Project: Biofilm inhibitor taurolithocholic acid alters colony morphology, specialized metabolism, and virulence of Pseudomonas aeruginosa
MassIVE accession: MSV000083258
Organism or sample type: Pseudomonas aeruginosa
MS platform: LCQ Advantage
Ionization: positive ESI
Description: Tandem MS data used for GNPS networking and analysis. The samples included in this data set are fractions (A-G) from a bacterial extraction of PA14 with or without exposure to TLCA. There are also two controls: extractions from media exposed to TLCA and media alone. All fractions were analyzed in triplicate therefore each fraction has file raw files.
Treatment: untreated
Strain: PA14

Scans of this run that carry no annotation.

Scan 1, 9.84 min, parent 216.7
102.5 4
110.5 27
140.7 6
142.8 11
146.1 7
159.4 7
178.4 4
196.2 4
198.6 100
199.7 10
202.5 6
216.8 27

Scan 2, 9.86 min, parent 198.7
70.6 15
82.7 12
110.4 10
138.0 7
138.8 4
148.6 19
152.7 21
156.4 5
162.3 22
163.0 18
165.4 19
166.6 36
178.4 42
180.5 100
181.1 4
183.4 12
184.2 14
186.3 59
198.8 63

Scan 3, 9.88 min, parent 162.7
54.7 4
88.8 6
89.6 10
100.5 3
104.9 21
105.5 9
106.5 21
116.6 27
117.7 5
119.5 4
129.8 3
130.7 8
136.7 4
144.2 4
144.8 18
148.1 32
148.8 6
150.5 4
162.8 100

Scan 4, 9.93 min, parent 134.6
44.6 22
72.7 64
88.7 100
92.9 7
101.7 6
105.2 13
106.7 42
115.4 9
116.7 58
119.3 11
124.7 4
134.5 4

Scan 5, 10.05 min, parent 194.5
100.1 3
117.8 10
148.5 4
151.2 3
161.6 46
165.7 3
176.7 11
179.5 100
181.1 4

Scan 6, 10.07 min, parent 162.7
106.0 5
106.8 100
116.9 9
117.7 12
118.5 11
120.9 3
130.6 23
131.8 3
134.5 10
135.7 14
136.7 20
144.8 19
145.8 14
147.2 7
148.5 54
162.9 63

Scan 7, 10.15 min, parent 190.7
58.4 19
72.5 5
100.8 77
112.0 18
114.6 7
116.6 4
130.8 48
148.6 20
160.8 11
162.5 40
172.7 100
176.5 82
190.8 36

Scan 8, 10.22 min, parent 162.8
88.9 8
100.6 8
104.7 16
106.5 91
116.1 4
116.7 24
118.7 16
124.7 9
130.0 5
130.7 32
134.7 14
144.5 34
146.0 6
147.6 6
148.3 34
149.4 11
162.8 100

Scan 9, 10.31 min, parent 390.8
112.5 5
148.8 100
166.6 49
260.3 14
278.6 69

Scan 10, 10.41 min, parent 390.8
148.8 100
165.9 5
166.6 53
259.6 5
260.4 17
278.6 95

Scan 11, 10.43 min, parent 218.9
111.7 18
156.8 24
163.9 9
172.5 15
176.5 18
181.9 3
186.7 67
189.5 13
190.7 44
199.9 7
200.7 47
204.5 86
218.8 100

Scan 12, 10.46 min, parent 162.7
72.8 12
88.4 12
104.7 5
105.5 8
106.7 100
116.6 10
118.7 16
130.5 15
131.9 10
133.9 5
134.6 12
144.2 10
144.9 24
145.5 6
148.2 40
162.9 81

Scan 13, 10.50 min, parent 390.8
148.9 100
166.0 6
166.7 31
259.9 6
260.5 9
277.9 4
278.6 57

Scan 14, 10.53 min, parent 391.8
112.8 5
148.9 100
166.6 35
167.6 4
260.2 34
261.3 4
278.6 95
279.8 6

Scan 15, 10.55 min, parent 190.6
58.5 19
94.7 8
98.9 9
100.7 29
114.6 18
116.7 10
120.8 5
129.0 15
130.6 21
134.9 7
144.8 4
157.8 8
172.6 100
175.4 13
180.1 4
191.0 14

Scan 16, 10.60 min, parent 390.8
148.8 100
166.7 52
259.8 6
260.5 12
278.6 76

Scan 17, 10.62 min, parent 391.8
148.9 85
149.9 5
166.6 31
258.6 4
259.6 8
260.5 35
277.7 5
278.6 100
279.7 5

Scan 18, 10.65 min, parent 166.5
104.5 47
119.7 31
121.0 9
124.0 11
124.6 24
134.8 31
138.6 32
144.2 23
147.7 35
148.7 100
149.6 23
151.6 34
152.5 50

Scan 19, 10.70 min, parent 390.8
148.9 100
165.9 4
166.7 44
260.2 23
277.6 4
278.7 56

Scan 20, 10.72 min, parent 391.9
112.4 4
148.9 100
149.7 4
166.7 39
259.5 11
260.4 31
278.6 84

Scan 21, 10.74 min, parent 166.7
72.6 6
94.7 27
104.0 6
104.7 18
106.9 5
119.7 55
122.6 11
133.6 5
134.6 9
136.6 11
138.6 8
147.6 16
148.8 49
151.6 11
152.5 100
166.9 42

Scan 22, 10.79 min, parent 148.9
72.8 22
102.4 4
116.5 100
120.6 13
129.6 10
130.7 30
133.5 20
134.3 52
148.7 74

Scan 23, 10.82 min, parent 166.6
104.7 19
106.8 10
109.1 11
119.7 98
120.9 18
132.8 13
134.7 100
137.6 8
138.9 29
148.0 7
148.9 87
151.5 27
152.5 78
166.7 75

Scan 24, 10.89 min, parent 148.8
71.9 6
72.6 6
102.3 7
116.5 100
120.7 9
130.8 18
134.4 46
148.9 73

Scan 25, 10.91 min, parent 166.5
104.7 16
107.0 16
110.8 13
119.7 38
120.6 33
122.7 4
133.4 12
134.6 48
140.5 4
148.0 18
148.8 100
149.5 26
150.9 18
152.3 29
166.9 8

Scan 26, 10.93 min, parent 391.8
112.4 6
148.9 100
149.8 4
166.6 55
258.1 3
259.4 8
260.4 31
278.7 98
279.7 4

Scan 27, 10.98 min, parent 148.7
42.7 4
106.7 8
115.9 11
116.5 100
120.8 14
126.6 5
129.6 11
130.4 13
134.3 68
138.8 5
148.8 60

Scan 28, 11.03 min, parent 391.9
148.9 81
149.9 9
166.6 50
259.4 3
260.4 35
277.7 5
278.6 100

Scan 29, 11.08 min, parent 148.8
116.5 100
120.7 12
132.2 5
133.0 5
134.5 38
140.9 10
148.8 79

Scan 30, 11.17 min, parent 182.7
126.6 11
154.6 100
164.8 5
182.7 14

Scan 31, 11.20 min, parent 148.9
72.5 8
101.6 3
106.7 4
116.6 100
120.5 19
121.1 7
125.7 25
130.7 11
133.8 13
134.5 89
147.2 10
148.9 50

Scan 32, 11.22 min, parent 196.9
80.7 7
122.9 6
132.8 5
136.7 3
140.8 11
150.4 28
160.6 20
164.6 73
166.9 21
168.0 6
169.5 10
176.6 10
178.7 58
181.6 31
182.4 28
187.4 3
191.4 6
196.9 100

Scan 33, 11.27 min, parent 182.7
126.6 14
154.6 100
182.7 14

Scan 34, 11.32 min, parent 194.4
85.9 4
103.7 13
147.7 4
150.8 11
161.4 74
168.7 3
176.6 17
178.0 14
179.6 100
194.7 9

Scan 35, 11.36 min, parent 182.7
126.6 10
154.6 100
182.7 14

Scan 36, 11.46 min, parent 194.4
132.8 60
157.9 11
161.4 100
162.3 6
166.8 7
176.6 44
179.5 73
191.7 19

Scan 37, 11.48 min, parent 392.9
148.9 100
149.8 37
166.7 33
167.8 11
251.8 4
260.3 39
261.5 27
278.7 47
279.7 68
360.4 8
392.6 7

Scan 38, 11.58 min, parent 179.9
104.8 17
115.4 3
130.7 13
134.8 8
147.9 32
149.5 5
161.9 5
162.7 100
164.6 12
165.4 8
168.9 6
178.3 19
179.9 12

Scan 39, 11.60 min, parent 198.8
84.6 5
110.5 16
128.8 6
138.5 7
152.1 8
153.0 4
162.0 20
163.1 19
166.6 87
170.5 8
180.7 100
184.4 13
198.9 63

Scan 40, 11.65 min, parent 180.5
97.4 3
104.7 39
117.8 9
122.5 9
134.6 14
145.4 7
148.4 12
161.7 42
162.7 100
166.5 12

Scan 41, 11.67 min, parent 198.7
84.4 13
100.9 6
110.9 16
120.9 4
124.9 5
128.8 19
152.7 6
161.8 11
162.9 20
166.7 28
179.6 7
180.8 100
181.6 8
184.5 8
198.8 30

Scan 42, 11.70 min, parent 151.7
44.9 4
88.9 17
106.6 6
132.7 10
134.0 3
134.7 100
152.0 12

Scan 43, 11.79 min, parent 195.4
88.5 13
106.9 9
132.8 15
148.6 36
150.9 4
158.7 6
162.7 100
176.8 41
179.4 10
180.2 36
180.9 24
181.6 28

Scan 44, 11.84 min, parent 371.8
146.7 37
258.5 28
278.8 4
297.5 18
339.3 15
343.1 7
353.8 6
354.8 100
355.8 43
372.0 12

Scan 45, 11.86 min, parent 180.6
104.7 56
118.9 20
122.6 24
124.7 15
135.1 19
136.5 6
148.6 48
162.8 100
166.6 21
180.8 33

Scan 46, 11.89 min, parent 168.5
70.3 10
122.6 19
124.5 14
132.7 10
135.2 3
136.7 49
142.4 3
149.6 7
150.6 100
153.6 4
154.4 10

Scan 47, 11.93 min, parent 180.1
104.8 20
105.8 13
135.8 20
138.7 4
147.8 6
148.8 19
149.4 7
151.5 4
159.8 19
161.7 20
162.7 100
164.8 16
165.6 31
167.9 4

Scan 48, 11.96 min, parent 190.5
72.6 26
98.1 24
100.7 93
130.4 68
142.7 18
145.6 14
154.7 18
161.6 63
171.8 69
172.8 60
173.6 16
175.7 7
190.9 100

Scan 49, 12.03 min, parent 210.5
148.5 100
164.6 47
168.9 9
177.7 3
182.8 31
192.7 25
195.0 39
195.7 23
196.4 24
197.9 40
208.9 6
210.9 33

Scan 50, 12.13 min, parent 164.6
104.8 5
106.6 10
107.7 36
117.8 22
120.7 8
122.9 22
132.6 86
133.6 21
146.6 26
149.6 18
150.5 100
164.9 21

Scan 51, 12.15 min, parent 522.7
251.5 24
252.5 16
299.3 25
300.3 23
334.6 23
378.9 18
381.3 16
395.4 27
409.7 100
410.8 21
453.2 59
466.0 20
504.9 33

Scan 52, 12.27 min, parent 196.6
94.4 5
112.7 11
122.9 9
161.6 5
163.6 100
169.0 3
178.6 21
180.7 20
181.5 19
182.6 5
196.9 12

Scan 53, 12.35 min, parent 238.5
107.9 14
112.7 6
116.2 38
162.7 100
164.8 17
180.5 7
203.2 22
219.9 48
220.7 22
222.6 45
224.6 32
229.2 32
238.2 56
238.8 14

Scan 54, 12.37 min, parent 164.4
97.0 11
101.1 3
117.8 17
131.6 75
132.6 100
133.4 12
134.8 4
135.8 4
138.7 7
146.9 6
149.6 43
150.4 60

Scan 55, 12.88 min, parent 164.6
88.6 17
101.6 7
106.9 3
120.6 12
132.6 100
133.5 15
136.4 6
146.1 14
149.5 20
150.3 59
164.8 39

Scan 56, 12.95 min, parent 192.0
94.8 9
159.6 17
165.4 4
172.6 4
173.7 44
174.6 100
177.7 7
191.9 26

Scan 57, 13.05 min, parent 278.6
86.2 10
148.9 23
162.8 4
166.6 29
173.8 4
180.9 4
204.4 100
218.5 7
231.7 11
239.9 9
260.5 4
263.3 8
264.4 15
269.0 12
278.6 32

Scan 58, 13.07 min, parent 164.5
88.7 9
105.1 29
106.7 19
114.9 19
117.5 4
119.3 18
120.6 24
132.5 100
133.5 18
136.7 17
146.3 4
148.1 17
149.6 96
150.5 91

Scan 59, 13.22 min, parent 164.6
80.4 11
90.7 3
106.4 7
108.7 7
117.7 8
131.6 6
132.6 100
138.4 6
145.5 8
146.7 7
148.6 5
149.8 21
150.5 53
164.6 35

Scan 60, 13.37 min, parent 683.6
267.2 5
283.1 4
294.5 9
298.4 5
340.6 15
342.6 5
344.1 5
354.8 27
357.1 5
358.5 32
428.7 100
491.5 6
653.2 7
654.6 3
656.0 5
666.5 28
